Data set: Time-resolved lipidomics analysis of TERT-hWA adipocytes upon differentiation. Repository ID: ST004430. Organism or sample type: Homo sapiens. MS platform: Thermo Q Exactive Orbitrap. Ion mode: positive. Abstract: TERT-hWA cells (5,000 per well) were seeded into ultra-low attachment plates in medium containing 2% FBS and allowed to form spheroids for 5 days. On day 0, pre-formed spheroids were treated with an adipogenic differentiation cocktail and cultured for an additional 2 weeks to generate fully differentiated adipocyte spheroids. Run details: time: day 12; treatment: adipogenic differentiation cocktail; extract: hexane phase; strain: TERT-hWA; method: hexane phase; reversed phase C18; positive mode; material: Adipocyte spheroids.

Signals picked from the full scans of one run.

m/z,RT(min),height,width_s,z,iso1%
1017.299,32.66,6.3e4,11,-,-
300.896,32.70,4.2e5,11,-,-
368.883,32.70,3.9e5,11,-,-
436.871,32.70,3.5e5,11,-,-
504.859,32.70,2.4e5,11,-,-
786.827,32.70,2.3e5,13,-,-
572.847,32.70,2.1e5,24,-,-
854.813,32.70,1.7e5,13,-,-
914.814,32.70,1.6e5,11,-,-
982.803,32.70,1.3e5,11,2,66
346.010,32.70,1.3e5,8,-,-
1084.783,32.70,1.2e5,11,-,-
807.822,32.70,1.2e5,11,-,-
922.801,32.70,1.0e5,11,-,-
875.810,32.70,1.0e5,11,-,-
1050.791,32.70,8.1e4,11,2,76
909.804,32.70,6.9e4,11,-,-
1045.778,32.70,6.3e4,11,-,-
980.767,32.70,6.3e4,13,-,-
672.854,32.70,6.0e4,11,-,-
1113.765,32.70,5.5e4,8,-,-
1126.764,32.70,4.9e4,11,-,-
269.198,32.74,5.9e4,16,-,-
415.242,32.74,5.0e4,13,-,-
271.033,32.79,2.1e5,29,-,-
355.012,32.83,6.7e4,29,-,-
314.098,32.83,4.6e4,13,-,-
782.809,32.83,4.5e4,13,-,-
357.009,32.83,4.0e4,27,-,-
850.797,32.83,3.3e4,11,-,-
252.160,32.83,3.1e4,32,-,-
918.784,32.83,2.6e4,13,-,-
299.259,32.83,2.6e4,32,-,-
613.885,32.83,2.2e4,13,-,-
681.872,32.83,1.6e4,13,-,-
442.871,32.88,9.7e4,19,-,-
306.895,32.88,9.5e4,21,-,-
510.858,32.88,7.8e4,19,-,-
578.846,32.88,7.6e4,16,-,-
646.833,32.88,6.2e4,16,-,-
714.821,32.88,4.4e4,16,-,-
308.891,32.88,3.8e4,19,-,-
444.866,32.88,3.5e4,19,-,-
580.841,32.88,3.0e4,11,-,-
376.878,32.88,2.9e4,19,-,-
512.854,32.88,2.9e4,16,-,-
648.828,32.88,2.3e4,13,-,-
545.897,32.88,2.1e4,16,-,-
900.810,32.88,2.0e4,13,-,-
712.821,32.88,1.7e4,13,-,-
266.102,32.88,1.2e4,19,-,-
374.883,32.92,7.6e4,21,-,-
477.910,32.92,2.4e4,16,-,-
832.823,32.92,1.9e4,16,-,-
439.874,32.92,1.8e4,16,-,-
644.834,32.92,1.6e4,21,-,-
575.849,32.92,1.2e4,11,-,-
272.945,32.97,1.5e5,32,1,13
628.860,32.97,4.9e4,21,-,-
696.847,32.97,3.0e4,21,-,-
764.835,32.97,2.8e4,16,-,-
277.177,32.97,2.5e4,32,-,-
576.846,32.97,2.4e4,21,-,-
516.816,32.97,2.3e4,21,-,-
686.827,32.97,2.2e4,21,-,-
754.814,32.97,2.2e4,19,-,-
562.820,32.97,1.6e4,16,-,-
371.886,32.97,1.5e4,24,-,-
342.930,32.97,1.5e4,27,-,-
822.801,32.97,1.5e4,13,-,-
890.788,32.97,1.3e4,13,-,-
652.790,32.97,1.3e4,16,-,-
466.880,32.97,1.3e4,19,-,-
454.914,32.97,1.1e4,19,-,-
560.873,33.01,5.8e4,24,-,-
482.866,33.01,4.4e4,24,-,-
508.859,33.01,3.1e4,24,-,-
578.805,33.01,2.8e4,21,-,-
618.840,33.01,2.7e4,21,-,-
380.840,33.01,2.4e4,32,-,-
448.827,33.01,2.4e4,24,-,-
303.898,33.01,2.2e4,19,-,-
646.794,33.01,2.0e4,19,-,-
770.795,33.01,1.9e4,16,-,-
714.780,33.01,1.6e4,13,-,-
674.855,33.01,1.3e4,16,-,-
838.780,33.01,1.3e4,11,-,-
782.766,33.01,1.2e4,13,-,-
650.791,33.01,1.2e4,13,-,-
398.892,33.01,1.2e4,27,-,-
534.867,33.01,1.2e4,16,-,-
450.823,33.01,1.2e4,11,-,-
437.875,33.01,1.0e4,16,-,-
304.025,33.01,9.0e3,46,-,-
492.886,33.05,7.9e4,27,-,-
442.828,33.05,5.5e4,24,-,-
414.878,33.05,5.2e4,27,1,17
510.817,33.05,4.0e4,21,-,-
550.853,33.05,3.7e4,21,-,-
440.871,33.05,3.3e4,32,-,-
634.819,33.05,3.1e4,24,-,-
355.287,33.05,2.9e4,49,-,-
426.844,33.05,2.6e4,24,-,-
494.832,33.05,2.1e4,19,-,-
702.806,33.05,2.1e4,22,-,-
360.852,33.05,1.1e4,22,-,-
262.917,33.05,9.7e3,33,-,-
328.234,33.05,9.2e3,82,-,-
374.840,33.10,7.0e4,30,-,-
346.890,33.10,6.1e4,30,-,-
566.831,33.10,4.0e4,33,-,-
538.879,33.10,2.0e4,30,-,-
312.852,33.10,1.8e4,52,-,-
606.867,33.10,1.6e4,22,-,-
556.808,33.10,1.6e4,24,-,-
582.804,33.10,1.5e4,22,-,-
390.814,33.10,1.4e4,14,-,-
330.904,33.10,1.2e4,27,-,-
318.938,33.10,1.0e4,33,-,-
708.763,33.10,1.0e4,13,-,-
690.832,33.10,9.7e3,22,-,-
454.785,33.10,9.7e3,24,-,-
404.849,33.10,9.3e3,27,-,-
278.902,33.14,6.8e4,54,1,13
470.892,33.14,2.8e4,38,-,-
420.834,33.14,2.2e4,27,-,-
640.777,33.14,1.5e4,27,-,-
680.811,33.14,1.3e4,24,-,-
624.796,33.14,1.3e4,19,-,-
448.785,33.14,1.1e4,25,-,-
285.891,33.14,1.1e4,46,-,-
309.855,33.14,9.4e3,16,-,-
402.904,33.19,4.1e4,49,1,23
476.849,33.19,2.6e4,44,-,-
432.800,33.19,1.4e4,19,-,-
516.773,33.19,1.2e4,19,-,-
696.789,33.19,1.0e4,55,-,-
308.848,33.19,1.0e4,22,-,-
351.855,33.19,8.8e3,22,-,-
352.847,33.23,3.5e4,41,-,-
482.804,33.23,1.5e4,41,-,-
578.744,33.23,1.3e4,88,-,-
618.778,33.23,1.0e4,63,-,-
347.890,33.23,9.7e3,19,-,-
386.796,33.23,9.5e3,36,-,-
504.842,33.23,9.3e3,27,-,-
366.809,33.23,8.8e3,27,-,-
270.972,33.28,3.3e4,63,-,-
330.864,33.28,2.6e4,52,-,-
394.974,33.28,9.2e3,38,-,-
408.861,33.33,1.8e4,41,-,-
436.855,33.33,1.1e4,57,-,-
472.796,33.33,8.7e3,36,-,-
300.025,33.37,1.4e4,71,-,-
634.758,33.37,1.2e4,68,-,-
251.941,33.37,1.1e4,38,-,-
606.806,33.37,9.8e3,57,-,-
366.250,33.37,9.5e3,77,-,-
414.818,33.37,9.1e3,22,-,-
307.955,33.42,1.6e4,79,-,-
420.901,33.42,9.4e3,44,-,-
464.876,33.42,9.1e3,52,-,-
326.987,33.56,1.8e4,68,-,-
381.900,33.56,1.5e4,85,-,-
400.930,33.56,1.4e4,57,-,-
535.337,33.56,1.3e4,98,-,-
538.819,33.56,8.9e3,25,-,-
403.833,33.65,1.5e4,85,-,-
368.866,33.65,1.0e4,66,-,-
376.821,33.69,1.2e4,66,-,-
554.797,33.69,1.0e4,55,-,-
582.744,33.69,8.8e3,35,-,-
328.213,33.74,8.9e3,76,-,-
436.879,33.78,1.7e4,55,-,-
258.930,33.78,1.3e4,74,-,-
354.937,33.78,1.2e4,90,-,-
499.316,33.78,1.0e4,14,-,-
370.819,33.78,9.3e3,74,-,-
622.784,33.83,1.1e4,82,-,-
491.812,33.83,1.0e4,85,-,-
348.933,33.87,1.3e4,77,-,-
433.821,33.87,8.8e3,47,-,-
348.920,33.92,1.2e4,82,-,-
496.770,33.92,1.1e4,74,-,-
257.933,33.92,1.0e4,60,-,-
432.239,33.97,9.5e3,38,-,-
264.181,33.97,8.8e3,63,-,-
329.325,34.01,9.1e3,22,-,-
384.833,34.06,1.0e4,85,-,-
341.862,34.06,9.2e3,74,-,-
484.895,34.10,1.0e4,79,-,-
296.875,34.10,9.7e3,66,-,-
316.176,34.15,1.2e4,66,-,-
463.891,34.19,1.1e4,66,-,-
570.770,34.24,1.0e4,79,-,-
485.360,34.28,9.7e3,57,-,-
500.727,34.28,9.4e3,66,-,-
330.192,34.33,1.2e4,104,-,-
432.880,34.33,9.5e3,44,-,-
525.865,34.33,9.0e3,74,-,-
584.700,34.42,1.1e4,79,-,-
342.829,34.42,8.8e3,19,-,-
696.788,34.47,1.1e4,19,-,-
609.381,34.47,9.8e3,19,-,-
414.807,34.47,8.8e3,44,-,-
296.186,34.51,9.6e3,33,-,-
406.245,34.56,8.8e3,25,-,-
360.311,34.69,8.8e3,19,-,-
318.243,34.74,9.7e3,52,-,-
